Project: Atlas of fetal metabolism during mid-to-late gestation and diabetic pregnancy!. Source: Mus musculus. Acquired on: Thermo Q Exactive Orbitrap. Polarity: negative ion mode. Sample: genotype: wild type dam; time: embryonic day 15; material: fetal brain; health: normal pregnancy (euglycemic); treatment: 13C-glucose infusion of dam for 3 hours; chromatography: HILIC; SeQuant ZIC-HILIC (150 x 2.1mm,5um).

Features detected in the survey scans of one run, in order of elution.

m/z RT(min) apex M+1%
399.094 6.99 1.8e5 -
391.109 6.99 1.5e5 -
242.079 6.99 1.5e5 -
366.120 6.99 1.5e5 -
449.114 6.99 1.1e5 -
405.124 6.99 9.7e4 -
227.085 6.99 7.8e4 -
177.039 6.99 6.9e4 -
221.066 6.99 6.4e4 -
226.986 6.99 6.3e4 -
118.032 6.99 6.0e4 -
413.110 6.99 5.9e4 -
421.027 6.99 5.6e4 -
405.088 6.99 5.6e4 -
332.044 6.99 5.5e4 -
302.072 6.99 5.1e4 -
245.125 6.99 4.9e4 -
386.093 6.99 4.2e4 -
327.104 6.99 3.8e4 -
300.120 6.99 3.5e4 -
361.145 6.99 3.5e4 -
365.124 6.99 3.5e4 -
118.058 6.99 2.7e4 -
309.093 7.05 2.2e5 -
195.019 7.05 2.1e5 -
195.079 7.05 2.0e5 -
443.120 7.05 1.9e5 -
401.056 7.05 1.5e5 -
433.112 7.05 6.4e4 -
442.124 7.05 5.7e4 -
195.087 7.05 5.7e4 -
298.114 7.05 5.7e4 -
217.118 7.05 4.6e4 -
143.034 7.05 4.3e4 -
190.990 7.05 3.4e4 -
112.011 7.05 2.1e4 -
297.972 7.10 1.8e5 -
124.041 7.10 1.7e5 -
194.979 7.10 1.7e5 -
282.051 7.10 1.6e5 -
195.022 7.10 1.6e5 -
182.991 7.10 1.0e5 -
195.057 7.10 9.8e4 -
118.053 7.10 6.0e4 -
369.066 7.10 5.5e4 -
229.130 7.10 3.9e4 -
78.957 7.10 3.5e4 -
195.066 7.10 2.7e4 -
254.015 7.15 1.9e5 -
168.042 7.15 9.5e4 -
226.048 7.15 9.0e4 -
334.081 7.15 8.7e4 -
367.101 7.15 7.1e4 -
304.070 7.15 5.7e4 -
346.089 7.15 5.4e4 -
299.101 7.15 4.6e4 -
94.989 7.15 2.7e4 -
94.969 7.15 2.6e4 -
231.098 7.20 1.3e5 -
314.018 7.20 1.1e5 -
152.043 7.25 1.5e5 -
130.066 7.25 1.5e5 -
506.124 7.25 1.3e5 -
96.976 7.25 9.1e4 -
892.258 7.25 8.2e4 -
341.149 7.25 7.1e4 -
272.999 7.25 4.2e4 -
163.999 7.30 2.3e5 -
131.058 7.30 2.3e5 -
335.094 7.30 2.0e5 -
249.035 7.30 1.7e5 -
886.203 7.30 1.6e5 -
334.044 7.30 1.2e5 -
333.060 7.30 9.6e4 -
106.979 7.30 9.2e4 -
392.200 7.30 8.8e4 -
254.033 7.30 8.2e4 -
253.013 7.30 8.0e4 -
89.036 7.30 7.8e4 -
93.971 7.30 5.4e4 -
184.933 7.30 4.8e4 -
329.124 7.30 4.6e4 -
761.189 7.35 2.1e5 -
749.079 7.35 1.8e5 -
130.056 7.35 1.7e5 -
88.036 7.35 1.6e5 -
880.148 7.35 1.6e5 -
125.964 7.35 1.5e5 -
319.078 7.35 1.3e5 -
278.998 7.35 1.3e5 -
88.047 7.35 1.1e5 -
149.985 7.35 9.2e4 -
80.964 7.35 8.9e4 -
88.043 7.35 7.0e4 -
236.004 7.35 6.5e4 -
128.006 7.35 6.5e4 -
88.028 7.35 6.1e4 -
175.054 7.40 1.9e5 -
337.088 7.40 1.8e5 -
167.996 7.40 1.7e5 -
112.987 7.40 1.6e5 -
248.914 7.40 1.6e5 -
727.153 7.40 1.2e5 -
130.076 7.40 1.0e5 -
276.131 7.40 9.2e4 -
81.951 7.40 9.0e4 -
228.080 7.40 7.9e4 -
323.073 7.40 6.8e4 -
145.054 7.45 2.3e5 -
299.031 7.45 2.0e5 -
375.037 7.45 1.9e5 -
88.017 7.45 1.6e5 -
793.169 7.45 1.3e5 -
721.098 7.45 1.2e5 -
556.122 7.45 9.2e4 -
145.037 7.45 9.0e4 -
78.957 7.45 8.6e4 -
882.145 7.45 6.1e4 -
207.989 7.45 5.6e4 -
173.955 7.45 5.2e4 -
175.034 7.50 2.5e5 -
87.007 7.50 2.4e5 -
146.058 7.50 2.1e5 -
425.053 7.50 1.8e5 -
349.065 7.50 1.7e5 -
175.008 7.50 1.5e5 -
249.061 7.50 1.3e5 -
350.068 7.50 1.2e5 -
470.059 7.50 1.1e5 -
73.568 7.50 9.9e4 -
292.058 7.50 9.3e4 -
477.124 7.50 9.2e4 -
550.067 7.50 8.7e4 -
182.955 7.50 8.5e4 -
130.013 7.50 7.1e4 -
874.093 7.50 7.0e4 -
852.168 7.50 6.5e4 -
286.977 7.50 5.5e4 -
85.999 7.50 3.8e4 -
121.039 7.55 1.4e5 -
149.074 7.55 1.1e5 -
346.226 7.55 1.1e5 -
345.986 7.55 1.1e5 -
365.134 7.55 1.1e5 -
125.034 7.55 1.0e5 -
912.129 7.55 8.4e4 -
346.129 7.55 7.0e4 -
126.040 7.55 6.4e4 -
131.085 7.55 5.8e4 -
256.060 7.55 4.5e4 -
73.567 7.55 3.8e4 -
188.103 7.61 1.7e5 -
766.106 7.61 1.4e5 -
238.020 7.61 9.4e4 -
167.042 7.61 8.9e4 -
113.023 7.61 8.8e4 -
382.062 7.61 8.5e4 -
350.985 7.61 8.1e4 -
201.020 7.61 7.9e4 -
145.049 7.61 7.5e4 -
254.697 7.61 6.6e4 -
351.132 7.61 6.5e4 -
91.242 7.61 5.9e4 -
492.123 7.61 5.7e4 -
173.991 7.61 5.7e4 -
265.020 7.61 4.9e4 -
132.042 7.61 3.7e4 -
378.072 7.65 1.4e5 -
175.041 7.65 1.2e5 -
253.002 7.65 1.1e5 -
321.130 7.65 8.3e4 -
341.050 7.65 6.9e4 -
276.110 7.65 5.5e4 -
195.020 7.65 3.3e4 -
471.104 7.71 2.2e5 -
278.033 7.71 2.2e5 -
221.076 7.71 1.4e5 -
175.039 7.71 1.2e5 -
322.021 7.71 6.0e4 -
437.019 7.71 4.5e4 -
159.065 7.71 3.3e4 -
556.104 7.76 1.8e5 -
264.108 7.76 1.7e5 -
306.139 7.76 1.3e5 -
219.069 7.76 1.3e5 -
341.108 7.76 1.3e5 -
220.073 7.76 1.2e5 -
444.171 7.76 1.2e5 -
150.057 7.76 1.2e5 -
393.048 7.76 1.2e5 -
182.936 7.76 1.1e5 -
183.028 7.76 1.1e5 -
653.138 7.76 9.0e4 -
394.098 7.76 7.8e4 -
153.531 7.76 7.4e4 -
413.155 7.76 6.1e4 -
131.000 7.76 6.0e4 -
356.975 7.76 4.0e4 -
190.989 7.76 3.1e4 -
95.004 7.76 2.7e4 -
